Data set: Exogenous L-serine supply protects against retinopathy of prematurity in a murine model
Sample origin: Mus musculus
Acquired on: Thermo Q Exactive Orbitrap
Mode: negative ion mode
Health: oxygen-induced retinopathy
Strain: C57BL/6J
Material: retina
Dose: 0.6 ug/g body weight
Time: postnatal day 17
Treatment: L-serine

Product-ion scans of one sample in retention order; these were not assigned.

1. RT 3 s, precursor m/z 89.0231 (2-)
"mz","Int."
"54.416","75"
"59.013","158"
"60.467","118"
"69.918","133"
"78.388","146"
"80.546","132"
"83.733","82"
"84.712","129"
"86.629","106"
"89.023","999"
"104.094","78"

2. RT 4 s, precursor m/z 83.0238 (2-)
"mz","Int."
"56.332","34"
"66.437","30"
"69.918","57"
"78.354","41"
"78.383","40"
"83.024","999"
"84.712","49"
"88.490","56"

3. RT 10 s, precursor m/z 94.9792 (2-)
"mz","Int."
"76.969","878"
"94.979","999"

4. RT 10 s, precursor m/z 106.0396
"mz","Int."
"61.898","46"
"64.018","181"
"65.013","224"
"66.915","44"
"66.919","48"
"69.917","54"
"69.944","68"
"69.958","45"
"71.878","43"
"91.913","46"
"92.947","48"
"106.040","999"

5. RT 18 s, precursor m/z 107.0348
"mz","Int."
"64.005","43"
"65.013","999"
"66.008","104"
"107.035","794"

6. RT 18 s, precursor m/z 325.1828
"mz","Int."
"63.972","27"
"69.892","25"
"69.919","31"
"85.101","28"
"119.049","46"
"141.073","25"
"177.068","23"
"183.011","300"
"187.225","36"
"187.776","27"
"211.890","206"
"320.228","29"
"325.184","999"

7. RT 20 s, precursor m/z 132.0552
"mz","Int."
"65.013","278"
"67.029","794"
"81.044","262"
"82.981","206"
"91.029","814"
"93.928","206"
"105.044","279"
"121.987","267"
"132.055","999"

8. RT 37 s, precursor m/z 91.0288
"mz","Int."
"50.002","522"
"64.018","77"
"74.990","83"
"79.886","71"
"91.029","999"

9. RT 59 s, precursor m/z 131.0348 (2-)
"mz","Int."
"58.772","69"
"62.181","76"
"62.238","93"
"63.275","77"
"65.013","314"
"65.860","76"
"69.079","73"
"69.919","112"
"78.355","90"
"78.383","85"
"78.387","97"
"79.009","68"
"85.969","74"
"89.013","512"
"100.680","86"
"115.576","117"
"131.035","999"

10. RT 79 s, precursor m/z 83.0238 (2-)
"mz","Int."
"52.975","42"
"61.514","63"
"62.861","32"
"63.028","37"
"63.414","49"
"64.539","35"
"64.969","40"
"66.580","36"
"69.920","51"
"69.946","35"
"78.354","44"
"78.387","76"
"78.417","40"
"81.143","40"
"83.024","999"
"84.714","75"
"85.749","43"
"88.491","55"
"88.887","37"

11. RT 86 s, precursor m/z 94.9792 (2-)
"mz","Int."
"76.969","882"
"94.979","999"

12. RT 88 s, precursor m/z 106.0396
"mz","Int."
"64.018","182"
"65.013","234"
"69.916","19"
"106.040","999"

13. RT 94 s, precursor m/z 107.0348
"mz","Int."
"65.013","999"
"66.008","115"
"107.035","700"

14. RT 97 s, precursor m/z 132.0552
"mz","Int."
"60.988","183"
"62.932","114"
"63.001","157"
"65.013","150"
"67.029","485"
"69.918","171"
"85.968","151"
"91.029","616"
"105.044","224"
"132.055","999"

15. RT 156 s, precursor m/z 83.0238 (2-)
"mz","Int."
"60.726","51"
"62.185","70"
"62.236","53"
"64.396","54"
"67.638","50"
"69.892","65"
"69.917","55"
"77.086","53"
"78.383","72"
"78.387","57"
"78.415","56"
"83.024","999"
"84.711","85"
"88.490","93"
"91.719","54"

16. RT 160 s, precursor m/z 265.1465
"mz","Int."
"79.956","61"
"96.959","528"
"265.147","999"

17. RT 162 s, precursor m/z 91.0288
"mz","Int."
"50.002","356"
"53.082","77"
"69.919","112"
"74.990","94"
"88.959","69"
"91.029","999"

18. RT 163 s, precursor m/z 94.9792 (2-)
"mz","Int."
"76.969","860"
"94.979","999"

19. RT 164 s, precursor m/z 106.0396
"mz","Int."
"59.071","10"
"64.018","198"
"65.013","243"
"106.040","999"

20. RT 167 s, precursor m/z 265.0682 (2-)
"mz","Int."
"79.956","117"
"96.959","999"

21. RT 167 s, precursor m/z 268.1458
"mz","Int."
"81.952","54"
"96.959","27"
"98.955","476"
"98.963","95"
"212.914","45"
"268.147","999"

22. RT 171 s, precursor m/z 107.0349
"mz","Int."
"65.013","999"
"66.008","120"
"107.035","701"

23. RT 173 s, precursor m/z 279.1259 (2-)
"mz","Int."
"79.956","59"
"96.959","521"
"279.126","999"

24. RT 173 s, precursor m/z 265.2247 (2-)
"mz","Int."
"79.956","114"
"96.959","999"

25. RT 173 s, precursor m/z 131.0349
"mz","Int."
"50.986","80"
"60.986","94"
"61.914","111"
"65.013","374"
"69.914","114"
"77.043","90"
"89.013","543"
"90.008","168"
"131.035","999"

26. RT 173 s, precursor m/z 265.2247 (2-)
"mz","Int."
"79.956","109"
"96.959","999"

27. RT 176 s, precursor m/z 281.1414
"mz","Int."
"79.956","61"
"96.959","481"
"281.142","999"

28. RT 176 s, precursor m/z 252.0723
"mz","Int."
"79.956","999"
"188.110","167"
"252.072","774"

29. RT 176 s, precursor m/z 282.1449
"mz","Int."
"79.956","33"
"96.959","412"
"97.958","27"
"282.145","999"

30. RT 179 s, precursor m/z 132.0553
"mz","Int."
"64.968","212"
"67.029","520"
"69.919","331"
"81.044","321"
"91.028","626"
"105.045","186"
"105.986","161"
"132.055","999"

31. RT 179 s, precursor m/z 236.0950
"mz","Int."
"63.961","36"
"79.956","775"
"126.128","57"
"148.051","45"
"172.133","153"
"177.092","68"
"192.113","42"
"236.096","999"

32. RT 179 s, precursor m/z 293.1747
"mz","Int."
"148.052","144"
"193.160","66"
"205.122","187"
"220.146","297"
"221.154","973"
"236.105","999"
"293.176","335"

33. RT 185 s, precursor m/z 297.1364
"mz","Int."
"79.956","55"
"96.959","449"
"297.137","999"

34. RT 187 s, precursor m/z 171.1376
"mz","Int."
"65.013","16"
"69.918","15"
"82.981","11"
"95.928","12"
"130.039","12"
"144.055","25"
"171.138","999"

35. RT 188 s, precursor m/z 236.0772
"mz","Int."
"63.961","999"
"116.053","281"
"188.110","292"

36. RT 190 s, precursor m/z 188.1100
"mz","Int."
"59.954","7"
"60.974","25"
"92.986","6"
"100.075","7"
"126.127","90"
"127.854","6"
"134.043","5"
"160.115","75"
"170.117","47"
"188.110","999"

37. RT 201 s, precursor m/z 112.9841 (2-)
"mz","Int."
"68.994","999"

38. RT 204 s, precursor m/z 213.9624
"mz","Int."
"57.974","209"
"134.006","544"
"150.001","91"
"213.963","999"

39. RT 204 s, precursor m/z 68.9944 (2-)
"mz","Int."
"61.118","26"
"61.382","33"
"62.523","24"
"62.589","35"
"62.863","24"
"63.833","28"
"68.994","999"
"70.776","23"
"78.353","32"
"78.383","34"
"78.414","25"
"78.445","27"
"84.543","28"
"84.713","48"
"87.523","29"
"88.489","40"

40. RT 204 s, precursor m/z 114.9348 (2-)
"mz","Int."
"50.128","24"
"50.827","28"
"51.581","29"
"55.942","26"
"57.297","24"
"61.449","28"
"62.239","36"
"69.916","37"
"78.354","34"
"78.384","53"
"79.283","24"
"84.713","50"
"87.299","36"
"88.489","55"
"93.181","27"
"114.935","999"
"134.045","39"

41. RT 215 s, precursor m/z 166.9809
"mz","Int."
"57.974","137"
"58.978","16"
"63.943","9"
"64.970","9"
"103.037","12"
"134.006","24"
"135.009","172"
"138.951","10"
"148.973","15"
"166.981","999"

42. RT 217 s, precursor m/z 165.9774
"mz","Int."
"57.974","141"
"102.033","20"
"134.006","187"
"165.978","999"

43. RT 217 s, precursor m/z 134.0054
"mz","Int."
"57.974","519"
"134.006","999"

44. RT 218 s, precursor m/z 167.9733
"mz","Int."
"57.974","83"
"59.970","71"
"60.082","8"
"65.939","6"
"69.918","10"
"87.075","8"
"88.887","8"
"102.033","13"
"134.006","114"
"136.001","98"
"146.023","6"
"167.973","999"

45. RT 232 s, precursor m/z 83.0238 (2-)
"mz","Int."
"51.677","45"
"55.260","37"
"55.613","44"
"55.727","41"
"60.338","39"
"61.713","45"
"61.982","44"
"62.238","58"
"62.453","41"
"63.553","60"
"64.397","43"
"69.034","44"
"69.918","56"
"78.353","68"
"78.385","72"
"83.024","999"
"84.716","64"
"85.533","44"
"87.298","39"
"88.489","71"

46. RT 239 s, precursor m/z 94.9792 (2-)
"mz","Int."
"76.969","847"
"94.979","999"

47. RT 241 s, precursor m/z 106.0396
"mz","Int."
"60.988","12"
"64.018","203"
"65.013","253"
"69.917","17"
"69.991","13"
"79.029","11"
"99.853","11"
"106.040","999"

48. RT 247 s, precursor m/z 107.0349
"mz","Int."
"65.013","999"
"66.008","116"
"107.035","706"

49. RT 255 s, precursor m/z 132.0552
"mz","Int."
"63.000","323"
"67.029","999"
"67.032","287"
"69.917","263"
"70.011","290"
"85.099","265"
"91.029","857"
"103.914","280"
"105.044","404"
"132.055","919"

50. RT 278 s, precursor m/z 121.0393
"mz","Int."
"69.916","998"
"72.942","999"
"100.135","830"

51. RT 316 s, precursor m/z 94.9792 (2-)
"mz","Int."
"76.969","879"
"94.979","999"

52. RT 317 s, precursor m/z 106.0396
"mz","Int."
"60.988","13"
"63.069","14"
"64.018","216"
"65.013","235"
"69.918","23"
"95.134","12"
"106.040","999"

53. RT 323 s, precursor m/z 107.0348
"mz","Int."
"65.013","999"
"66.008","114"
"107.035","625"

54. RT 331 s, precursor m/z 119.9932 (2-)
"mz","Int."
"58.329","33"
"60.466","32"
"61.647","50"
"62.183","37"
"62.238","41"
"62.319","42"
"63.136","33"
"63.832","34"
"63.961","53"
"64.397","33"
"64.682","37"
"64.825","43"
"69.919","45"
"76.951","175"
"78.355","42"
"78.384","44"
"79.559","45"
"84.711","38"
"88.491","32"
"100.679","34"
"119.993","999"
"134.049","41"

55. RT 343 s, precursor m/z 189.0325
"mz","Int."
"69.917","50"
"70.029","62"
"74.023","477"
"96.032","70"
"99.055","133"
"111.055","239"
"143.045","734"
"147.065","48"
"155.045","999"
"189.033","163"

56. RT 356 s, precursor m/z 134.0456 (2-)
"mz","Int."
"50.706","17"
"54.936","20"
"59.700","24"
"60.987","23"
"61.250","20"
"61.515","22"
"64.682","21"
"65.013","46"
"69.915","21"
"76.009","17"
"78.384","32"
"84.713","18"
"88.490","19"
"91.237","17"
"92.024","111"
"107.035","309"
"132.476","22"
"134.046","999"

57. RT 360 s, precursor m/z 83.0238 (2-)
"mz","Int."
"50.743","67"
"54.318","83"
"60.598","98"
"62.236","103"
"63.409","61"
"63.413","68"
"64.112","91"
"69.352","89"
"69.916","83"
"71.081","59"
"76.532","63"
"78.385","104"
"83.024","999"
"84.707","84"
"84.712","77"
"85.749","88"
"88.490","104"
"89.818","70"
"91.237","108"

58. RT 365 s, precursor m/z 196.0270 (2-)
"mz","Int."
"62.239","11"
"62.590","13"
"78.387","18"
"79.956","266"
"80.964","61"
"84.711","16"
"106.979","52"
"107.035","16"
"124.006","216"
"152.001","110"
"196.027","999"
"214.925","26"
"214.947","18"

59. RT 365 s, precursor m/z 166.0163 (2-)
"mz","Int."
"79.956","449"
"80.964","46"
"102.055","19"
"106.980","87"
"124.006","38"
"166.017","999"

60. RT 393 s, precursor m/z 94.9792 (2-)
"mz","Int."
"76.969","844"
"79.956","37"
"94.979","999"

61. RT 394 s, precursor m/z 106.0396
"mz","Int."
"61.914","14"
"64.018","188"
"65.013","193"
"69.892","14"
"69.918","16"
"79.029","14"
"91.996","18"
"106.040","999"

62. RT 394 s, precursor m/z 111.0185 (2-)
"mz","Int."
"60.338","120"
"60.466","99"
"61.121","106"
"62.239","140"
"62.318","159"
"62.752","117"
"63.138","111"
"64.397","109"
"65.111","127"
"65.545","98"
"69.917","98"
"78.354","112"
"78.388","150"
"81.145","161"
"83.189","131"
"84.455","104"
"84.717","127"
"88.491","141"
"107.219","118"
"111.019","999"
"115.576","112"
"115.585","100"

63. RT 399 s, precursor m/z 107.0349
"mz","Int."
"65.013","999"
"66.009","113"
"107.035","709"
